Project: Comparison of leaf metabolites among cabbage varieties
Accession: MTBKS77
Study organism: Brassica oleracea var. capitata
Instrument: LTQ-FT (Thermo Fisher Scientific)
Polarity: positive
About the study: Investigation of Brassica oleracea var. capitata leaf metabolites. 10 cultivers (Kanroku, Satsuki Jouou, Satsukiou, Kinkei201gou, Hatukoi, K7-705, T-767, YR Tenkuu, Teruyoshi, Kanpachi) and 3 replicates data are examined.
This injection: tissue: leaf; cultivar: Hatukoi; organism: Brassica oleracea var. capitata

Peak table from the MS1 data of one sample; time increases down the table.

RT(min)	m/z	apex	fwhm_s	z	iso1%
36.34	315.093	1.4e4	14	-	-
36.34	713.503	8.7e3	12	-	-
36.37	266.227	2.3e4	21	-	-
36.37	833.474	1.1e4	20	-	-
36.40	818.412	2.3e4	156	-	-
36.40	1119.766	1.3e4	74	-	-
36.40	811.877	8.2e3	24	-	-
36.44	621.353	3.8e4	11	-	-
36.44	418.222	3.5e4	11	-	-
36.44	432.238	2.8e4	11	-	-
36.44	382.029	2.7e4	36	-	-
36.44	387.176	2.3e4	10	-	-
36.44	612.290	9.7e3	14	-	-
36.44	376.022	9.2e3	41	-	-
36.44	1102.773	7.9e3	14	-	-
36.47	995.453	4.8e4	13	1	79
36.47	766.205	2.4e4	9	-	-
36.47	608.267	1.5e4	13	-	-
36.47	758.569	1.3e4	27	-	-
36.47	380.040	9.3e3	9	-	-
36.50	266.230	4.1e4	26	-	-
36.50	710.484	1.9e4	42	-	-
36.53	249.206	5.6e4	7	-	-
36.53	271.188	1.7e4	16	-	-
36.53	574.491	1.4e4	34	-	-
36.53	294.264	8.8e3	7	-	-
36.56	639.258	4.6e4	7	1	56
36.56	1126.688	1.8e4	15	-	-
36.56	780.553	1.6e4	7	-	-
36.59	294.112	5.4e4	7	-	-
36.61	687.495	4.5e4	50	-	-
36.61	476.277	3.9e4	11	-	-
36.64	1495.791	4.2e4	19	-	-
36.64	959.542	4.1e4	9	-	-
36.64	495.113	2.2e4	19	-	-
36.67	541.280	5.4e4	10	-	-
36.67	963.575	3.8e4	9	-	-
36.67	381.035	3.7e4	60	-	-
36.67	377.038	3.4e4	157	-	-
36.67	377.032	2.6e4	34	-	-
36.67	1085.598	2.4e4	7	-	-
36.67	308.000	2.4e4	36	-	-
36.67	1102.609	2.2e4	9	-	-
36.67	707.433	1.6e4	18	-	-
36.70	861.359	5.2e4	14	1	83
36.70	253.076	3.1e4	12	-	-
36.70	493.116	2.2e4	19	-	-
36.70	223.524	2.0e4	21	-	-
36.70	1101.613	1.6e4	29	-	-
36.73	726.345	1.6e4	26	-	-
36.79	378.039	4.9e4	18	-	-
36.79	780.553	1.7e4	11	-	-
36.82	811.453	9.9e3	11	-	-
36.85	810.437	1.6e4	369	-	-
36.91	309.997	1.6e4	20	-	-
36.93	810.938	1.6e4	19	-	-
36.93	518.306	1.1e4	9	-	-
36.93	469.339	9.8e3	19	-	-
36.97	382.029	3.0e4	12	-	-
37.00	609.292	4.2e4	41	-	-
37.00	1119.767	9.4e3	159	-	-
37.03	249.206	2.3e4	10	-	-
37.03	1104.705	1.2e4	29	-	-
37.03	378.048	7.7e3	8	-	-
37.03	266.235	7.2e3	16	-	-
37.06	612.208	2.3e4	26	-	-
37.06	308.000	1.8e4	12	-	-
37.06	315.093	1.4e4	8	-	-
37.06	377.047	9.9e3	31	-	-
37.06	1142.653	8.9e3	15	-	-
37.06	708.434	7.2e3	20	-	-
37.09	704.522	1.4e4	28	-	-
37.09	687.485	1.3e4	15	-	-
37.09	142.097	7.2e3	16	-	-
37.13	266.232	5.2e4	110	-	-
37.13	702.475	9.2e3	26	-	-
37.13	850.497	8.3e3	10	-	-
37.13	540.622	7.6e3	30	-	-
37.16	463.131	1.1e4	28	-	-
37.16	224.185	9.5e3	8	-	-
37.16	476.262	8.6e3	8	-	-
37.16	236.177	7.5e3	36	-	-
37.19	338.341	1.6e4	16	-	-
37.19	685.466	1.4e4	20	-	-
37.19	324.206	1.2e4	20	-	-
37.19	376.287	7.6e3	26	-	-
37.26	308.000	2.9e4	24	-	-
37.26	554.175	9.0e3	16	-	-
37.26	376.021	8.4e3	61	-	-
37.32	382.029	2.5e4	22	-	-
37.32	712.488	1.3e4	30	-	-
37.32	1102.622	1.2e4	31	-	-
37.32	1101.768	1.0e4	43	-	-
37.32	657.267	7.4e3	14	-	-
37.36	611.264	8.0e3	18	-	-
37.39	541.615	1.3e4	10	-	-
37.43	551.351	3.4e4	27	-	-
37.46	338.341	2.0e4	12	-	-
37.46	315.093	1.5e4	43	-	-
37.46	673.479	1.3e4	21	-	-
37.46	696.466	1.0e4	8	-	-
37.46	595.472	1.0e4	23	-	-
37.46	694.452	9.8e3	28	-	-
37.50	518.306	1.9e4	10	-	-
37.50	1147.757	9.3e3	27	-	-
37.50	480.157	9.1e3	32	-	-
37.50	665.493	7.9e3	14	-	-
37.53	1124.753	7.8e3	16	-	-
37.56	382.029	2.2e4	8	-	-
37.56	1121.731	2.1e4	22	-	-
37.56	728.366	1.3e4	64	-	-
37.56	224.185	1.2e4	22	-	-
37.56	810.454	1.1e4	79	-	-
37.56	343.266	9.1e3	25	-	-
37.60	607.265	3.7e4	173	-	-
37.60	712.467	7.2e3	27	-	-
37.63	811.904	1.8e4	53	-	-
37.63	377.048	9.0e3	31	-	-
37.67	249.206	2.4e4	8	-	-
37.67	254.089	1.3e4	11	-	-
37.67	609.315	7.2e3	27	-	-
37.70	551.853	2.4e4	137	-	-
37.70	391.284	8.0e3	23	-	-
37.70	727.328	7.3e3	15	-	-
37.74	309.997	2.1e4	78	-	-
37.74	224.186	1.4e4	13	-	-
37.74	726.377	1.2e4	29	-	-
37.74	1120.657	1.2e4	19	-	-
37.74	626.278	9.2e3	51	-	-
37.74	383.367	8.1e3	19	-	-
37.74	1118.793	8.0e3	34	-	-
37.74	339.345	7.5e3	23	-	-
37.74	833.539	6.9e3	17	-	-
37.77	1146.754	1.5e4	39	-	-
37.81	389.111	1.2e4	19	-	-
37.81	726.345	1.0e4	21	-	-
37.84	381.035	3.8e4	35	-	-
37.84	327.271	1.5e4	11	-	-
37.84	811.441	7.2e3	29	-	-
37.88	541.281	3.8e4	63	-	-
37.88	685.467	1.2e4	25	-	-
37.91	608.267	1.4e4	46	-	-
37.91	612.289	1.1e4	60	-	-
37.95	469.339	9.5e3	77	-	-
37.95	1124.752	7.9e3	21	-	-
37.98	834.503	1.2e4	53	-	-
37.98	235.173	8.0e3	19	-	-
38.02	1102.619	1.1e4	149	-	-
38.02	707.480	9.4e3	39	-	-
38.02	835.537	9.4e3	15	-	-
38.02	540.928	9.2e3	48	-	-
38.05	696.415	1.1e4	11	-	-
38.05	781.557	9.6e3	13	-	-
38.09	198.185	1.1e4	77	-	-
38.09	463.131	1.1e4	19	-	-
38.09	341.251	8.4e3	19	-	-
38.12	540.622	9.0e3	23	-	-
38.12	376.022	7.4e3	19	-	-
38.16	338.341	3.4e4	44	-	-
38.16	599.409	1.6e4	13	-	-
38.16	811.878	7.8e3	46	-	-
38.19	308.000	2.3e4	19	-	-
38.23	378.018	1.1e4	68	-	-
38.23	728.367	9.8e3	57	-	-
38.23	834.476	9.4e3	13	-	-
38.26	540.593	1.3e4	84	-	-
38.26	640.286	1.3e4	11	-	-
38.26	694.452	9.9e3	55	-	-
38.30	707.449	1.0e4	13	-	-
38.33	609.291	4.2e4	15	-	-
38.33	308.000	2.0e4	8	-	-
38.33	711.482	1.2e4	38	-	-
38.33	1101.631	1.1e4	17	-	-
38.33	565.350	7.5e3	13	-	-
38.37	377.046	1.3e4	53	-	-
38.37	726.345	1.0e4	32	-	-
38.40	609.302	3.5e4	1065	-	-
38.40	339.345	1.4e4	40	-	-
38.40	686.453	1.1e4	89	-	-
38.44	541.281	3.6e4	55	-	-
38.44	382.029	2.7e4	70	-	-
38.44	449.266	1.4e4	40	-	-
38.44	1124.722	1.3e4	51	-	-
38.44	850.498	8.4e3	34	-	-
38.47	308.000	2.3e4	8	-	-
38.47	610.273	1.4e4	15	-	-
38.47	685.466	1.3e4	30	-	-
38.47	626.278	1.2e4	34	-	-
38.47	819.415	9.2e3	57	-	-
38.47	1293.757	8.9e3	13	-	-
38.47	235.158	7.8e3	19	-	-
38.51	389.111	1.4e4	32	-	-
38.51	224.185	1.4e4	45	-	-
38.51	615.404	1.1e4	15	-	-
38.51	726.389	9.1e3	23	-	-
38.51	707.481	8.1e3	32	-	-
38.54	1218.774	1.1e4	42	-	-
38.58	1119.650	1.7e4	128	-	-
38.58	609.238	1.1e4	28	-	-
38.58	1123.754	8.1e3	30	-	-
38.62	810.900	4.7e4	143	-	-
38.62	308.000	2.5e4	23	-	-
38.62	818.915	2.0e4	17	-	-
38.62	493.117	1.7e4	45	-	-
38.62	376.021	1.3e4	32	-	-
38.62	480.157	1.2e4	28	-	-
38.62	685.507	8.0e3	36	-	-
38.62	391.284	7.6e3	19	-	-
38.65	540.938	9.2e3	15	-	-
38.69	338.341	5.8e4	32	1	28
38.69	309.997	1.9e4	17	-	-
38.72	835.521	1.1e4	17	-	-
38.72	376.287	9.2e3	24	-	-
38.72	381.028	7.7e3	13	-	-
38.72	382.037	7.1e3	21	-	-
38.76	249.206	1.9e4	36	-	-
38.76	705.526	1.2e4	40	-	-
38.76	223.526	1.1e4	17	-	-
38.76	1102.772	7.9e3	32	-	-
38.79	1120.659	8.0e3	21	-	-
38.83	478.292	1.9e4	8	-	-
38.83	315.093	1.6e4	95	-	-
38.86	1147.756	1.1e4	62	-	-
38.86	810.956	7.7e3	32	-	-
38.86	758.496	7.2e3	55	-	-
38.90	253.086	3.4e4	36	-	-
38.90	345.282	8.6e3	13	-	-
38.93	309.997	1.9e4	17	-	-
38.93	540.928	7.7e3	57	-	-
38.97	712.468	9.5e3	26	-	-
38.97	657.265	8.1e3	15	-	-
38.97	728.488	6.9e3	25	-	-
39.01	708.434	8.8e3	21	-	-
39.01	1125.603	7.5e3	13	-	-
39.04	308.000	2.5e4	21	-	-
39.04	626.278	1.3e4	17	-	-
39.04	712.487	1.0e4	64	-	-
39.08	339.345	2.2e4	17	-	-
39.08	612.290	8.5e3	21	-	-
39.08	811.440	7.6e3	27	-	-
39.11	833.542	9.9e3	45	-	-
39.15	711.482	1.5e4	45	-	-
39.15	377.046	1.2e4	15	-	-
39.15	1293.754	1.0e4	57	-	-
39.15	559.340	7.5e3	30	-	-
39.15	611.264	7.3e3	34	-	-
39.18	834.522	4.0e4	423	-	-
39.18	685.496	1.4e4	151	-	-
39.18	378.018	1.0e4	48	-	-
39.18	709.496	7.2e3	15	-	-
39.22	551.351	3.2e4	17	-	-
39.22	235.186	1.0e4	19	-	-
39.25	520.339	3.7e4	10	-	-
39.25	380.039	1.9e4	25	-	-
39.25	810.956	8.9e3	13	-	-
39.25	1118.793	8.1e3	27	-	-
39.29	810.399	5.0e4	185	-	-
39.29	381.035	4.3e4	15	-	-
39.29	338.339	2.2e4	42	-	-
39.29	712.469	8.6e3	10	-	-
39.32	835.522	1.2e4	30	-	-
39.36	253.086	3.5e4	39	-	-
39.36	376.021	9.1e3	23	-	-
39.39	266.232	4.1e4	52	-	-
39.39	1101.617	1.6e4	108	-	-
39.39	711.512	1.0e4	48	-	-
39.39	609.235	7.1e3	13	-	-
39.43	223.528	1.3e4	10	-	-
39.43	746.504	1.2e4	19	-	-
39.43	811.901	8.9e3	21	-	-
39.46	541.615	1.3e4	27	-	-
39.50	478.292	3.9e4	10	1	39
39.50	608.267	1.3e4	41	-	-
39.50	1102.740	9.8e3	25	-	-
39.50	726.346	9.6e3	21	-	-
39.50	728.487	9.3e3	13	-	-
39.53	541.281	3.8e4	29	-	-
39.53	309.997	1.6e4	25	-	-
39.53	759.574	1.1e4	33	-	-
39.53	198.185	9.4e3	19	-	-
39.57	249.206	1.8e4	15	-	-
39.57	707.480	1.4e4	46	-	-
39.57	480.157	1.1e4	42	-	-
39.57	223.527	1.1e4	23	-	-
39.57	758.497	1.1e4	13	-	-
39.57	709.496	9.6e3	21	-	-
39.57	811.877	8.2e3	21	-	-
39.60	699.496	1.4e4	44	-	-
39.60	1124.724	1.1e4	78	-	-
39.60	1125.607	7.4e3	17	-	-
39.64	811.401	2.8e4	35	-	-
39.64	726.377	1.4e4	53	-	-
39.64	704.512	8.6e3	34	-	-
39.67	850.544	3.6e4	228	-	-
39.67	664.491	1.8e4	24	-	-
39.67	1218.774	1.1e4	33	-	-
39.67	812.417	9.3e3	12	-	-
39.67	711.527	8.7e3	15	-	-
39.67	378.018	8.0e3	8	-	-
39.71	327.271	1.9e4	56	-	-
39.71	249.206	1.8e4	22	-	-
39.71	641.270	1.4e4	67	-	-
39.71	810.957	1.1e4	59	-	-
39.71	559.341	8.6e3	25	-	-
39.74	1119.792	7.0e3	12	-	-
39.77	382.029	3.2e4	37	-	-
39.81	343.266	1.3e4	20	-	-
39.84	463.130	1.5e4	47	-	-
39.84	383.367	1.2e4	48	-	-
39.87	697.480	1.4e4	30	-	-
39.87	480.157	1.3e4	44	-	-
39.87	612.289	1.0e4	39	-	-
39.87	1124.753	7.8e3	16	-	-
39.91	811.903	1.5e4	34	-	-
39.91	728.486	9.6e3	18	-	-
39.91	730.529	7.4e3	10	-	-
39.94	266.232	3.9e4	16	-	-
39.94	686.469	8.2e3	24	-	-
39.97	380.028	2.7e4	26	-	-
39.97	727.331	9.4e3	18	-	-
39.97	378.018	9.4e3	40	-	-
39.97	610.210	9.3e3	74	-	-
39.97	224.185	9.0e3	12	-	-
39.97	810.453	8.5e3	48	-	-
40.01	711.482	2.0e4	24	1	63
40.01	705.526	1.5e4	30	-	-
40.01	1134.745	1.1e4	135	-	-
40.01	762.529	9.4e3	18	-	-
40.01	834.479	8.0e3	24	-	-
40.04	379.029	1.3e4	48	-	-
40.04	728.366	9.7e3	61	-	-
40.04	758.497	7.6e3	18	-	-
40.07	339.345	4.2e4	28	-	-
40.07	266.232	4.0e4	62	-	-
40.07	673.480	1.4e4	78	-	-
40.07	1218.775	1.0e4	22	-	-
40.07	315.093	9.3e3	14	-	-
40.11	308.000	2.6e4	61	-	-
40.11	249.206	1.5e4	14	-	-
40.11	406.138	7.9e3	12	-	-
40.14	235.184	2.9e4	10	-	-
40.14	380.037	1.9e4	16	-	-
40.14	811.878	9.0e3	18	-	-
40.14	540.929	8.8e3	24	-	-
40.17	376.288	1.0e4	65	-	-
40.20	253.086	2.8e4	28	-	-
40.20	711.512	1.2e4	34	-	-
40.20	343.266	1.1e4	27	-	-
40.20	377.046	1.1e4	66	-	-
40.20	724.455	9.4e3	26	-	-
40.24	382.029	2.7e4	16	-	-
40.24	309.997	2.0e4	34	-	-
40.24	859.533	9.6e3	12	-	-
40.27	1133.742	2.9e4	162	-	-
40.27	378.049	9.6e3	22	-	-
40.30	696.468	1.0e4	36	-	-
40.34	253.086	3.2e4	19	-	-
40.34	338.334	1.7e4	61	-	-
40.34	359.261	9.8e3	13	-	-
40.37	810.341	7.4e3	19	-	-
40.40	339.345	4.7e4	20	-	-
40.40	309.997	2.0e4	29	-	-
40.40	714.507	1.1e4	12	-	-
40.40	657.265	1.1e4	10	-	-
40.40	1102.770	1.1e4	23	-	-
40.40	672.469	9.8e3	16	-	-
40.40	686.499	8.7e3	25	-	-
40.43	416.214	4.7e4	9	-	-
40.43	308.000	2.0e4	9	-	-
40.43	376.020	1.6e4	9	-	-
40.43	1116.713	1.0e4	9	-	-
40.43	1125.608	7.6e3	19	-	-
40.46	446.253	4.2e4	13	-	-
40.46	432.243	3.7e4	13	-	-
40.46	415.200	3.7e4	13	-	-
40.46	432.225	3.1e4	13	-	-
40.46	794.236	3.1e4	9	1	51
40.46	867.372	2.9e4	11	-	-
40.46	790.203	1.9e4	15	-	-
40.46	792.199	1.8e4	13	1	36
40.46	415.221	1.3e4	9	-	-
40.46	338.345	1.3e4	65	-	-
40.46	541.616	1.2e4	21	-	-
40.46	223.529	1.2e4	15	-	-
40.46	378.018	1.0e4	17	-	-
40.46	540.623	7.7e3	62	-	-
40.50	460.269	2.6e4	13	-	-
40.50	299.149	2.3e4	9	-	-
40.50	376.306	1.8e4	13	-	-
40.50	846.396	1.7e4	11	-	-
40.53	1123.718	2.2e4	153	-	-
40.53	376.022	1.3e4	25	-	-
40.53	738.508	8.8e3	21	-	-
40.55	811.402	2.3e4	31	-	-
40.55	711.482	1.9e4	92	-	-
40.55	1119.768	9.9e3	59	-	-
40.55	728.488	8.3e3	50	-	-
40.59	610.296	1.2e4	25	-	-
40.59	791.205	8.9e3	15	-	-
40.59	626.279	7.5e3	11	-	-
